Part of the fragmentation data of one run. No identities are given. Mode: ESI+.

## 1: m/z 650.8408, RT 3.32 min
129.102|531;157.135|495;158.137|302;185.129|999;226.117|296;229.131|323;230.110|293;246.179|290;
258.104|424;286.122|305;315.175|285;373.176|282;375.215|471;513.269|288;642.818|290;648.303|370;
649.330|329;650.838|507

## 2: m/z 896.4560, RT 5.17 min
136.075|130;199.106|150;217.117|999;217.146|140;373.210|142;391.174|152;560.291|152;571.275|183;
605.017|135;646.958|138;678.334|157;681.351|154;739.358|154;760.397|150;769.022|140;808.393|138;
876.485|147;893.498|138

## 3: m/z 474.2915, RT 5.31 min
112.993|79;127.069|87;206.168|71;252.148|70;279.154|80;355.260|137;366.174|74;410.754|130;
429.228|78;431.276|999;432.276|262;433.283|76;446.267|79;446.784|84;447.244|85;448.263|78;
448.781|81;449.281|110

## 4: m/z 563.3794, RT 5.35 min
94.987|80;151.071|100;195.123|82;209.096|90;215.184|82;222.181|93;314.179|87;319.121|87;
353.142|83;365.079|89;391.266|79;403.219|80;431.281|118;451.286|83;468.809|93;527.377|83;
537.269|90;563.375|999

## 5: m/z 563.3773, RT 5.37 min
81.069|123;120.074|125;129.112|140;136.075|115;142.940|117;151.010|117;213.125|121;239.087|108;
282.148|149;289.701|136;293.019|128;308.124|145;309.161|134;347.213|151;382.830|113;444.086|111;
457.290|113;563.379|999

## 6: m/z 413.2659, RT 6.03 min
64.965|121;105.071|177;123.117|135;145.103|159;178.128|119;184.069|159;187.042|119;204.076|133;
219.089|137;228.227|129;240.786|129;254.198|117;256.979|119;270.965|125;310.270|119;339.221|175;
351.307|119;413.269|999

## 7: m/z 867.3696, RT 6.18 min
173.133|44;228.125|47;245.114|39;252.025|37;279.280|37;299.204|38;318.354|39;329.942|39;
437.194|113;438.197|56;439.281|44;453.167|999;453.224|70;454.168|314;454.220|49;455.166|169;
583.200|43;678.769|44

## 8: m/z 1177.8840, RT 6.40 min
321.255|40;357.277|999;357.329|45;358.283|310;359.282|42;375.287|370;376.290|81;393.302|47;
415.287|44;473.235|40;749.569|36;767.583|95;768.588|54;784.273|35;785.589|830;786.594|305;
787.600|62;788.599|49

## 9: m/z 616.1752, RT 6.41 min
95.084|53;129.119|55;164.920|52;277.218|54;337.270|82;415.285|90;439.239|56;465.239|53;
498.271|55;525.301|61;552.918|54;555.184|84;557.164|258;558.155|135;558.277|63;568.327|53;
614.182|145;616.175|999

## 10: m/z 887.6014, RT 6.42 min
104.114|131;200.116|125;208.105|110;229.102|119;299.258|115;357.273|229;409.316|144;413.259|206;
480.737|132;491.258|119;494.323|717;495.309|999;496.310|674;497.323|208;497.355|110;499.403|112;
501.218|155;885.417|112

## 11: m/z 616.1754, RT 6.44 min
110.075|48;122.104|47;189.152|51;227.186|49;261.032|44;283.022|44;303.119|48;317.068|43;
337.278|61;466.191|46;557.162|279;557.234|47;558.160|122;559.175|68;560.173|49;602.228|48;
614.179|173;616.178|999

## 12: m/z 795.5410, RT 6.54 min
173.154|132;175.133|112;184.074|118;205.102|134;238.997|110;263.091|102;309.010|146;390.236|128;
431.017|122;436.058|118;531.245|102;643.056|124;666.052|122;668.070|104;674.312|140;735.348|104;
792.270|118;795.540|999

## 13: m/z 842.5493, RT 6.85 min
104.105|225;141.099|65;184.071|62;311.103|68;406.294|70;414.246|92;434.760|90;457.549|67;
459.250|195;475.218|69;485.268|70;496.335|67;515.348|64;518.320|999;519.322|196;520.326|80;
535.414|82;690.425|67

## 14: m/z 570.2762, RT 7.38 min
104.112|179;124.937|190;184.071|218;227.201|214;229.071|123;270.020|130;297.236|121;325.121|130;
342.307|123;460.470|123;465.231|999;466.242|263;467.234|162;472.301|123;483.245|555;483.334|149;
484.245|343;485.248|119

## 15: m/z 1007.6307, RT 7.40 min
216.066|46;341.305|361;342.303|109;343.311|40;391.104|36;421.272|69;437.262|43;464.314|271;
464.353|61;465.315|99;480.336|37;482.324|999;483.328|342;484.324|82;504.303|62;526.301|107;
527.312|51;548.294|63

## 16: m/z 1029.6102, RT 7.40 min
106.052|82;341.303|95;364.293|96;371.722|103;384.305|79;482.325|150;482.417|83;504.124|79;
504.306|825;504.373|130;505.306|321;506.310|109;508.320|79;526.306|88;548.295|999;549.298|300;
1003.535|78;1029.606|181

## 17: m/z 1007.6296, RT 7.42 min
216.057|76;266.047|86;275.223|78;341.306|344;342.309|103;343.330|89;464.315|296;465.315|92;
482.324|999;483.331|456;504.308|105;505.357|77;520.315|85;524.368|247;526.291|362;526.377|79;
527.302|141;528.304|96

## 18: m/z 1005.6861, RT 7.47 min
104.104|89;184.075|107;376.239|54;482.322|67;483.312|51;506.346|49;507.372|99;511.385|55;
524.371|999;525.374|251;526.299|67;526.378|159;526.445|63;526.477|49;546.348|88;547.364|101;
548.375|56;569.209|49

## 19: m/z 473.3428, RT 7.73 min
95.088|164;140.067|113;149.130|121;161.133|108;163.118|140;173.133|191;191.142|119;216.089|130;
219.172|204;223.097|128;259.159|110;269.175|113;282.138|121;297.237|121;422.304|111;423.356|117;
453.286|127;473.342|999

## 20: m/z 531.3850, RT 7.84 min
93.075|124;115.020|160;129.101|133;143.013|329;173.081|128;181.026|142;202.104|140;213.032|144;
223.106|169;251.130|124;287.044|160;306.207|119;341.299|128;353.004|164;471.275|126;479.314|144;
497.323|144;531.386|999

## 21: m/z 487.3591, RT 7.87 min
97.063|140;105.984|156;123.048|175;135.114|159;137.132|137;145.103|140;149.127|145;193.112|215;
194.116|148;198.133|140;223.052|154;235.168|175;293.169|170;311.187|167;349.219|170;372.297|154;
432.144|191;487.362|999

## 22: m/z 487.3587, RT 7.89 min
79.058|124;105.074|114;111.055|93;159.116|124;167.115|97;169.102|91;180.804|97;217.163|116;
243.148|105;298.277|101;315.191|112;330.213|108;350.275|101;352.250|184;359.216|114;368.189|91;
430.299|116;487.359|999

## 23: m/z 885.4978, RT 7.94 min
247.026|100;303.174|93;367.196|120;368.234|107;376.134|98;385.264|102;409.312|102;425.265|999;
426.263|277;428.675|100;441.230|177;483.228|382;484.239|177;485.227|161;486.225|144;513.166|113;
605.237|107;864.613|100

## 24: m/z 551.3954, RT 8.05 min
112.025|180;121.098|101;131.001|126;176.064|89;195.064|101;196.993|98;197.120|362;206.126|164;
207.122|90;215.129|93;243.143|360;263.236|125;337.216|110;374.258|999;374.758|576;375.258|360;
375.758|136;549.418|105

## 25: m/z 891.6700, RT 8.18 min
225.094|44;285.295|49;377.265|95;378.264|57;411.153|47;431.264|43;463.932|44;479.294|40;
493.279|42;513.567|44;533.355|44;537.395|999;537.482|55;538.399|330;538.491|44;539.390|107;
539.488|42;540.418|64

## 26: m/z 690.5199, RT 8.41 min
239.240|109;240.128|412;240.239|124;241.130|116;242.127|183;242.851|92;308.371|84;353.261|94;
355.270|106;358.237|170;358.752|111;359.243|999;359.743|497;360.240|616;360.742|289;361.240|276;
363.279|95;378.342|161

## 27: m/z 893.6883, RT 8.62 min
379.279|188;537.394|999;538.399|360;539.398|139;540.394|52

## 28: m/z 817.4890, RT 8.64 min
184.072|164;339.287|134;344.296|88;373.192|89;379.281|999;380.283|628;389.169|211;390.176|82;
415.190|256;416.195|236;443.195|97;445.202|377;446.198|248;457.266|185;462.206|111;463.208|118;
465.325|85;517.218|128

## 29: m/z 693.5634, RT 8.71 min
247.069|31;310.185|34;319.187|31;335.150|42;337.165|71;337.270|999;338.221|31;338.274|133;
339.171|50;375.171|30;377.266|37;378.296|32;379.279|638;379.354|32;380.287|212;385.280|30;
691.445|30

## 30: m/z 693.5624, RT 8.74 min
130.076|86;176.986|106;177.168|84;277.960|115;335.296|87;337.176|118;337.270|999;338.276|637;
339.166|80;375.283|83;378.300|95;379.284|856;380.285|241;380.343|89;385.218|92;423.162|106;
691.441|110;691.482|94

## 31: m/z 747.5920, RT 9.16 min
133.085|105;184.076|105;186.124|135;195.001|96;329.192|103;361.140|125;374.968|102;375.333|100;
382.301|103;385.223|208;386.233|100;387.282|146;388.275|102;390.303|110;415.193|130;439.294|114;
659.467|105;747.589|999

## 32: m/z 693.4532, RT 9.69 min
164.012|40;189.109|47;211.094|70;215.129|36;235.830|37;249.105|53;310.235|36;363.103|50;
371.225|73;437.214|91;483.370|47;494.206|40;505.348|178;506.352|56;521.362|37;691.450|52;
691.518|73;693.452|999

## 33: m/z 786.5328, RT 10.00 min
117.094|128;124.086|999;125.077|250;166.127|164;186.119|268;215.146|292;216.145|155;287.263|137;
328.845|130;391.328|178;449.345|137;526.272|191;551.376|142;604.611|130;608.390|133;663.452|155;
664.455|162;665.460|140

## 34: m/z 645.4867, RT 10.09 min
80.948|129;178.114|135;236.918|105;266.319|137;316.226|109;338.957|113;363.239|97;404.365|113;
414.165|93;472.301|97;490.809|109;516.273|107;548.081|119;549.809|93;610.206|97;623.203|115;
643.423|119;645.488|999

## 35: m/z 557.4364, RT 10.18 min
76.010|142;83.092|117;117.843|126;156.091|130;172.093|115;180.040|136;189.013|140;233.905|151;
244.921|113;257.189|111;283.291|142;310.256|159;340.977|115;412.322|134;510.337|170;527.385|115;
529.295|117;557.439|999

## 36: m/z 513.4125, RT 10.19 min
132.099|116;149.130|120;165.088|105;202.913|120;203.080|112;257.266|120;281.174|116;304.977|145;
323.174|112;345.658|126;379.810|116;386.792|136;414.355|132;469.349|134;493.221|114;493.915|105;
511.829|172;513.410|999

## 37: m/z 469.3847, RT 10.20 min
121.067|129;127.110|103;149.040|121;174.052|97;184.895|97;197.150|129;207.168|109;249.111|111;
268.223|103;270.242|101;283.177|125;311.205|121;353.157|103;423.101|125;426.275|137;427.273|129;
467.802|163;469.383|999

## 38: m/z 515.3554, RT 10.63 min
89.061|130;142.935|246;180.868|133;206.066|133;233.094|130;245.077|159;277.132|186;287.162|121;
311.293|125;336.805|121;387.101|121;389.224|116;408.774|116;425.378|123;439.356|145;472.341|128;
513.408|133;515.354|999

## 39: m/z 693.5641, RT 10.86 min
190.906|120;216.917|170;232.891|161;232.912|143;291.877|115;301.085|120;353.278|127;359.137|117;
365.012|136;401.110|127;402.752|120;449.283|138;457.312|122;559.520|115;569.424|131;651.965|129;
690.458|129;693.565|999

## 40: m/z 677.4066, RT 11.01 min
123.945|125;209.110|130;210.885|123;211.998|125;268.126|125;328.770|116;329.654|137;332.990|123;
343.795|120;391.144|149;435.387|152;437.280|142;469.331|118;477.223|156;537.501|137;674.592|123;
675.490|154;677.407|999

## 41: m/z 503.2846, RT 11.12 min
81.070|285;174.924|143;201.122|176;206.892|143;216.137|161;319.004|164;385.250|167;399.235|173;
411.271|191;457.275|304;457.397|152;458.272|143;458.337|158;459.294|161;500.351|176;501.348|155;
501.364|206;503.284|999

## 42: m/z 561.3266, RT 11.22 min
131.005|135;134.998|117;158.961|124;222.964|126;251.158|141;269.104|135;269.952|119;285.817|122;
303.134|124;310.315|189;338.947|117;357.154|180;457.279|128;515.223|132;515.323|221;559.376|999;
559.514|788;561.327|767

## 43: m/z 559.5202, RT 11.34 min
115.074|170;134.999|158;160.026|146;162.994|170;185.891|182;186.994|149;226.949|143;284.964|182;
294.984|161;308.292|173;339.226|179;371.163|149;457.287|221;514.376|164;541.495|152;556.601|167;
557.531|143;559.517|999

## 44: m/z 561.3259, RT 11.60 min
139.998|119;184.887|122;187.883|143;242.288|143;260.108|119;299.008|136;337.130|129;365.239|124;
422.349|248;424.161|124;485.347|136;489.213|131;515.322|192;524.363|147;558.509|241;559.382|484;
559.514|503;561.322|999

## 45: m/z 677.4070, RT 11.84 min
87.046|156;90.975|138;164.004|175;202.853|129;211.002|140;216.928|129;237.910|163;278.191|124;
286.969|124;290.150|158;320.908|133;346.764|129;369.234|126;383.261|149;402.826|152;405.008|131;
418.219|138;677.404|999

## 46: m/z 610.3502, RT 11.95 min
97.098|219;154.066|268;172.080|609;271.095|211;336.275|663;337.270|310;347.086|749;382.295|202;
435.336|723;436.344|333;437.340|199;462.344|299;536.374|222;561.332|259;564.355|219;608.314|196;
608.411|208;610.352|999

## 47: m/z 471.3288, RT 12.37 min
98.110|157;134.014|112;135.005|138;163.077|114;189.089|117;229.042|102;231.083|150;243.849|117;
259.941|105;284.339|131;335.253|109;347.057|105;350.342|109;368.200|133;371.787|138;372.865|131;
385.971|112;471.327|999

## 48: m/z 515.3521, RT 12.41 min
90.973|118;137.057|134;140.960|120;176.069|221;189.021|147;203.979|120;208.892|116;226.954|120;
236.973|125;289.785|149;311.009|125;315.187|164;328.222|116;333.004|147;512.145|127;512.498|171;
513.403|134;515.352|999

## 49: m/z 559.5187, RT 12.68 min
115.050|260;205.003|212;226.951|247;252.981|174;253.112|187;295.093|174;312.294|209;341.110|203;
355.133|165;358.953|168;377.378|184;411.279|165;489.275|174;499.370|184;557.446|206;557.481|209;
557.522|282;559.518|999

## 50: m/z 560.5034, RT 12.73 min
90.979|115;158.958|120;160.030|163;162.013|143;184.908|122;200.956|122;229.051|122;332.019|117;
359.206|127;393.204|131;411.904|124;421.223|129;455.291|124;462.552|127;507.868|205;515.318|380;
536.359|141;560.506|999

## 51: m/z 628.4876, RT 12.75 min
90.977|88;218.920|81;232.154|82;298.204|81;346.210|79;353.138|86;356.846|79;371.158|76;
377.215|89;435.772|79;559.486|96;560.500|999;561.501|319;562.508|96;563.234|93;625.402|76;
625.547|76;626.320|76

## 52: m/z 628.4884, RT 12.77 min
63.937|120;103.042|91;109.099|97;174.924|112;226.995|112;283.077|81;301.094|98;310.970|102;
329.152|91;392.257|122;422.258|83;560.501|999;560.603|90;560.954|85;561.505|486;561.666|97;
562.506|201;585.391|112

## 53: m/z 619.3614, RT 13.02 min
134.016|104;136.039|102;174.986|97;185.011|95;242.280|89;248.023|100;277.104|93;298.945|105;
357.138|100;385.022|100;481.272|113;537.381|175;573.350|95;578.030|91;594.398|89;616.767|118;
617.478|107;619.365|999

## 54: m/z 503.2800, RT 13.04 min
140.045|86;223.084|106;281.943|103;319.105|99;331.361|66;347.137|77;366.145|62;375.085|55;
400.725|121;455.983|77;457.264|108;457.289|132;458.282|143;463.266|71;470.314|71;501.346|202;
501.531|64;503.283|999

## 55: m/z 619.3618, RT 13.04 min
137.068|129;201.042|120;219.094|139;219.205|109;221.010|148;275.071|150;302.709|124;331.100|178;
432.948|116;537.388|129;537.469|111;574.326|114;576.925|133;617.285|131;617.393|139;617.479|124;
617.551|124;619.363|999

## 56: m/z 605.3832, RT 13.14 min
168.111|79;181.122|93;269.015|135;282.085|77;298.854|83;372.946|117;389.232|93;405.778|81;
509.248|81;537.391|999;537.505|111;538.396|684;539.396|198;540.412|75;601.518|83;602.503|93;
603.396|186;603.494|85

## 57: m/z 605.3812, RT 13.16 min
176.066|105;184.889|74;203.125|77;213.011|84;218.994|73;242.278|79;301.177|90;363.246|73;
389.109|92;537.394|999;537.459|95;538.396|449;538.475|80;542.492|73;547.239|79;549.087|79;
603.414|173;603.473|95

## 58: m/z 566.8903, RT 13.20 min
74.048|72;89.888|78;90.976|176;158.965|507;159.965|65;163.072|64;226.878|81;226.952|999;
227.953|71;228.074|64;230.953|65;236.038|64;242.941|69;327.337|63;362.931|60;363.920|79;
392.136|66;425.398|91

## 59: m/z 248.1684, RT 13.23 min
83.058|142;108.057|130;124.086|999;125.089|264;147.979|117;148.095|141;149.092|82;163.100|57;
165.112|107;166.104|100;170.084|68;173.109|77;176.109|85;190.094|66;191.120|57;207.120|84;
218.149|71;248.168|49

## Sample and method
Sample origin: Mus musculus
Acquired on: maXis
Study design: Metabolomes of organs from germ-free and specific pathogen free female mice were profiled to see how the microbiota shapes the chemistry of many body sites. Tissues were extracted with ethanol-water or methanol-water, with blanks and pooled mixes included.
Genotype: specific pathogen free
Method: extraction methanol-water (1:1); C18 positive ESI
Extract: methanol-water (1:1)
Health: healthy
Sex: female
Data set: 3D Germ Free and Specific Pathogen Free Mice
